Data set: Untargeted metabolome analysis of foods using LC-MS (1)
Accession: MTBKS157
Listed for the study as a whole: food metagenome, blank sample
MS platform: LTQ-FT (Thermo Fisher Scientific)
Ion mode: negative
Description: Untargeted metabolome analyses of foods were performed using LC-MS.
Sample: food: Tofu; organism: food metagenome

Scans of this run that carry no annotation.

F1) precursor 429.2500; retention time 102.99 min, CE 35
- >25%: 339.2709 341.3203 411.3481
- 5-25%: 179.0918 219.0881 261.8334 263.3290 297.3108 343.1880 355.2043 357.3918 369.2656 393.1778 412.9077
- <5%: 161.8866 213.0386 217.0633 229.2751 245.0089 298.2348 313.1325 323.1900 346.1852 375.4408 385.2102 396.2506 401.6642 412.2575

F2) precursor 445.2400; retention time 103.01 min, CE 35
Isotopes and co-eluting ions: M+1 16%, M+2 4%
- >25%: 355.7631 373.3617 400.3533 401.2823 407.3531 408.4227 409.4110 427.3758
- 5-25%: 170.9947 179.8913 180.9684 203.0792 209.1151 243.2204 283.3275 284.1727 309.3134 313.1352 315.2579 337.3982 357.4047 377.1902 384.2602 389.4046 391.2917 397.3430 417.2872 430.3201

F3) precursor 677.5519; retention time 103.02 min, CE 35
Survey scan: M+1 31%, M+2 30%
- >25%: 591.4210 593.2303 613.3120 615.5118 616.2070 623.2130 633.2253 641.4746 659.6597
- 5-25%: 325.2393 341.3477 361.2491 409.2213 415.2003 435.0094 436.3083 464.9550 477.9401 541.8207 563.5773 597.6599 602.7650 603.4275 605.6816 617.5145 639.6678 640.4770 659.0460

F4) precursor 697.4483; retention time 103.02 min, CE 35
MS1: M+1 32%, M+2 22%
- >25%: 623.1623 661.4282 678.9252 679.8026
- 5-25%: 277.1581 337.1445 370.3967 385.3128 406.7145 451.6976 551.1669 560.4344 581.6717 583.6590 585.7933 587.2701 601.0141 607.3406 616.5557 617.3553 633.3646 634.3972 636.7506 643.5366 652.5938 653.8229 658.6734 681.8596

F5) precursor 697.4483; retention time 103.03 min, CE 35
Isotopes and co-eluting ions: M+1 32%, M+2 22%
- >25%: 417.1025 447.4442 529.7774 663.1459 681.5322 684.4189
- 5-25%: 270.9699 294.3399 368.9745 375.4172 387.2560 399.3071 427.2944 437.1707 461.4667 467.3062 490.4850 513.3342 521.2847 561.2542 571.2975 585.3842 587.3189 592.7554 640.9631 645.7174 653.1750 661.2246

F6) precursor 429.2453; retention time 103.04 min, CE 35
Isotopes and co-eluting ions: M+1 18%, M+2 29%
- >25%: 339.3069 341.3402 411.1588
- 5-25%: 179.1196 243.2635 263.3314 281.2671 343.2386 369.2562 371.1493 385.4388 392.8333 411.7804
- <5%: 163.0616 182.9912 295.1330 325.2335 330.3834 349.1131 354.3256 358.9990 368.0775 377.2128 391.4058 406.9175 412.4128 413.7730 414.4930

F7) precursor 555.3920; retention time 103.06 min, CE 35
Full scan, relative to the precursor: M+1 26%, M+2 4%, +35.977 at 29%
- >25%: 181.0665 207.0824 225.1284 243.2388 255.2974 299.1542 317.1970
- 5-25%: 163.0625 509.2122 536.5158 537.3643
- <5%: 281.2685 440.3828 449.3029 493.3754 495.5452 517.3434 519.3229 521.4651

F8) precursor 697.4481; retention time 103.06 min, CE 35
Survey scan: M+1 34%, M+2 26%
- >25%: 297.3108 359.0720 453.3690 481.3243 621.5854 637.5637 643.6301 653.3467 661.5558 679.3301
- 5-25%: 279.2328 280.3474 307.2802 353.0205 360.4238 369.0483 492.7043 494.6620 541.4644 561.0790 589.0834 593.0862 596.6429 629.2151 635.3193 678.6744 679.9484 691.3708

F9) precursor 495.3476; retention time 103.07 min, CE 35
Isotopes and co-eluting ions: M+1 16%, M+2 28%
- >25%: 431.1815 433.4461 457.0844 459.3613 477.4373 478.5001
- 5-25%: 241.1167 407.2937 423.3678 435.4009 449.6908 450.5004 451.5139 452.5329 458.1011 460.3085 476.3797 479.3631
- <5%: 351.3727 360.3824 378.8526 401.3611 405.4138 411.3727 421.3276 434.4996 441.3933 480.2226

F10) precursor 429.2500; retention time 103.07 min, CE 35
- >25%: 339.2958 341.1298 411.4225
- 5-25%: 159.9332 179.0903 323.3014 325.3062 354.1578 355.1355 357.3723 365.3099 369.3005 383.0780 391.1718 401.4094 410.7489 414.2385
- <5%: 144.1607 147.0407 209.1781 226.9253 235.0921 293.3298 331.3383 366.9010 373.3529 392.9949 413.4778

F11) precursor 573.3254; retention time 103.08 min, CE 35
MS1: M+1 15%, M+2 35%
- >25%: 519.4767 520.4662 521.5181
- 5-25%: 539.3859
- <5%: 537.0687 557.3851

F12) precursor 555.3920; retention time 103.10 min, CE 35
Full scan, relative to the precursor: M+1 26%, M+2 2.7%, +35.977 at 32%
- >25%: 207.0774 225.1324 243.0831 299.1538 317.1758
- 5-25%: 163.1127 181.1165 536.7595
- <5%: 439.0573 495.3690 509.1093 519.3109 537.5920

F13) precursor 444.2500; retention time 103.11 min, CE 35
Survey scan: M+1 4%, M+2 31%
- >25%: 353.3046 387.4528 407.4142 408.3097 425.3539
- 5-25%: 146.0531 259.2405 311.1908 339.3365 355.3904 372.9421 389.4379 390.3611 391.4118 397.0775 400.3422 415.3735 426.2870 429.5013
- <5%: 147.0493 178.9787 207.1122 212.0910 251.0392 326.6963 342.3321 346.0235 356.4025

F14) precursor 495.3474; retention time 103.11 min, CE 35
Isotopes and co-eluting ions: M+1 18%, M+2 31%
- >25%: 430.9298 457.2621 459.4804 477.4637
- 5-25%: 224.9221 226.8857 242.9055 365.1994 435.4650 437.3000 451.7045 460.4398 478.5818 479.3788 480.2313
- <5%: 180.8075 211.0304 241.0559 258.0157 303.2112 352.9085 381.3354 405.7141 407.3917 427.1801 443.2541 449.4075 450.5475

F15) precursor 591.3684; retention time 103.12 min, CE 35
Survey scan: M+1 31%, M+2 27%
- >25%: 537.4326 555.5302 573.3764
- 5-25%: 255.2001 531.7806 534.8911 535.8878 572.4554
- <5%: 237.1026 391.4589 443.3573 445.4150 461.2839 463.5017 491.7853 503.4620 505.4646 519.6699 529.5472 530.9106 541.4624 546.7172 547.6307 548.8055 553.5107 554.3443 571.6465 573.9875

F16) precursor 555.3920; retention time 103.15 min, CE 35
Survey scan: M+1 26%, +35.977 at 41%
- >25%: 181.1391 225.0879 243.2169 255.2146 299.1717 317.2650
- 5-25%: 207.1319
- <5%: 163.0959 511.5833 536.3010 537.2310

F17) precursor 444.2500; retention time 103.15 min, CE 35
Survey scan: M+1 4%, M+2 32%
- >25%: 353.2501 387.2379 399.3579 407.3427 408.4294
- 5-25%: 162.8479 241.2258 243.0968 247.0626 277.7443 335.1936 355.3297 356.3339 369.3555 371.6842 373.3994 379.6681 383.2166 401.2989 406.2137 425.2324 426.1769
- <5%: 203.9052 281.0367 343.3820 367.4057 389.4723 427.3372

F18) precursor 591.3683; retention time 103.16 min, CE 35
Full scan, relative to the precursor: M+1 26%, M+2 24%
- >25%: 555.4249
- 5-25%: 529.6168 534.2076 535.5325 536.7266 537.4888 553.7438 572.9498 573.6440
- <5%: 258.1634 347.1776 459.2753 510.6665 511.7663 528.4299 545.4084 547.6815 556.4048 562.6284

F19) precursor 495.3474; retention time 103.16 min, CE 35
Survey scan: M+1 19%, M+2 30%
- >25%: 431.1175 477.4520
- 5-25%: 242.9761 423.5187 435.5302 449.4763 450.5504 451.4617 457.2788 458.1967 459.2785 460.4254 476.6518 478.4063 479.3666 493.3404
- <5%: 240.8418 323.3781 327.1169 328.3916 413.7067 415.4305 417.4822 433.0971 433.7932 466.0794 467.4449 480.4415

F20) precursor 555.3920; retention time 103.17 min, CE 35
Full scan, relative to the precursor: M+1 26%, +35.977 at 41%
- >25%: 181.1981 207.1780 225.1301 243.1559 255.2755 299.1901 317.2084
- 5-25%: 163.1115 226.1332 244.0366 300.1317 318.2020
- <5%: 182.1507 208.0610

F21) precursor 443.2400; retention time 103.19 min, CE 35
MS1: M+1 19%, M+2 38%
- >25%: 353.2405 407.4032 425.2899
- 5-25%: 297.3682 335.2508 337.2986 339.2352 380.9055 383.4393 385.3989 387.3514 388.3742 398.7337 399.3603 409.4415
- <5%: 187.0052 214.9121 229.2632 242.8668 267.2922 273.1942 295.1705 340.2753 367.3725 404.3227 405.4195 415.4158 424.0772

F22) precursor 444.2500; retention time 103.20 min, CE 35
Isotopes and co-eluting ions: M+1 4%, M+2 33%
- >25%: 387.2495 407.3880 408.3918 425.2983
- 5-25%: 197.0877 209.1480 281.2918 295.1441 337.3975 347.4040 354.3008 363.4214 370.2372 381.4329 382.4445 384.3580 385.2724 398.8953 415.4123 426.3466
- <5%: 179.1633 220.0832 246.1388 299.2659 303.2537 356.3155 392.3279 427.4432

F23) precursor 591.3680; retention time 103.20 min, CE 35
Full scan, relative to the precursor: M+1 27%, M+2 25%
- >25%: 537.4767 555.4861
- 5-25%: 536.4567 546.6271 547.4091 572.6754 573.6480
- <5%: 268.9436 279.1812 337.1052 405.1058 503.4977 517.7692 519.4777 529.7108 531.8617 535.5460 545.4070 552.7225 571.5280 575.2542

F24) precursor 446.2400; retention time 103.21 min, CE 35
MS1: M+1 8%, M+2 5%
- >25%: 288.0199 361.2011 387.2950 389.4739 401.3018 407.3835 408.3828 409.2374 410.1714 427.3745 431.3207
- 5-25%: 162.9957 194.0043 235.0067 238.2720 240.9572 263.1509 267.0471 277.1321 279.2481 353.3398 355.1342 372.9213 375.3722 381.3016 383.7426 415.6923 417.4320

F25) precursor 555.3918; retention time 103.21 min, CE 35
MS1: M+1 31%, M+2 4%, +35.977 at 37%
- >25%: 181.1334 225.1118 243.1678 255.2490 299.2444 317.2026
- 5-25%: 207.0917 226.1707 244.2150 256.3169 281.2709 300.2349 318.1960 537.4545
- <5%: 163.1689 182.0653 199.1327 207.9812 291.1543 538.6155

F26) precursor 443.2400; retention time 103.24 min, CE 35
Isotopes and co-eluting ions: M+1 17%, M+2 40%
- >25%: 353.3253 387.2366 407.4182 425.2971
- 5-25%: 335.3725 337.2341 380.3665 389.1895 389.9032 406.7836 424.4803
- <5%: 179.0491 211.2335 249.0679 259.1326 273.1965 280.2645 281.1356 328.1454 359.4129 363.2513 375.3494 382.8122 384.4616 388.1367 396.2925 413.1357 416.5049

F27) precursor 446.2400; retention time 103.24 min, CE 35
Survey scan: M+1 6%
- >25%: 207.2460 286.2084 356.2897 385.3113 389.4202 407.1610 408.6576 409.4805 410.4284 411.4800 428.4482 431.3847
- 5-25%: 184.9772 219.0250 235.1139 251.3062 254.0543 261.2742 278.3152 298.9547 307.1190 337.3670 341.0350 362.1731 366.2912 371.2187 383.4346 399.2511

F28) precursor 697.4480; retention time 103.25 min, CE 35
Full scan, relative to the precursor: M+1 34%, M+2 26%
- >25%: 212.9196 268.0070 269.0613 293.2426 409.6779 437.1024 441.3111 447.3030 511.6156 517.4841 567.4780 635.7274 637.7740 638.6071 640.6466 643.5075 646.1164 653.5588 661.4678 662.4966 665.7748 679.6501 680.6655 683.8322
- 5-25%: 415.2270 460.5106 535.6666 651.5115

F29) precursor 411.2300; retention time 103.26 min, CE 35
- >25%: 339.3497 349.2466 357.2647 367.1418 392.3361 393.4152
- 5-25%: 255.2718 281.2680 354.2952 375.3472 390.4359 391.6606
- <5%: 130.8976 241.2764 287.1277 303.2488 315.2645 323.3248 331.0893 348.3006 351.3189 376.1537 384.4328

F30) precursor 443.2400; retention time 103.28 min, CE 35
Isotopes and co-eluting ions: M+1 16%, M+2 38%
- >25%: 353.2289 407.3360
- 5-25%: 257.2091 277.1616 281.2082 310.7270 335.2853 337.3745 373.0367 383.4029 397.4243 399.4030 424.4004 425.4495 437.4203
- <5%: 201.1138 203.0239 219.2414 272.2128 272.9612 293.3071 295.3045 313.1994 381.4298 384.0711 384.9761 391.1311 405.2762
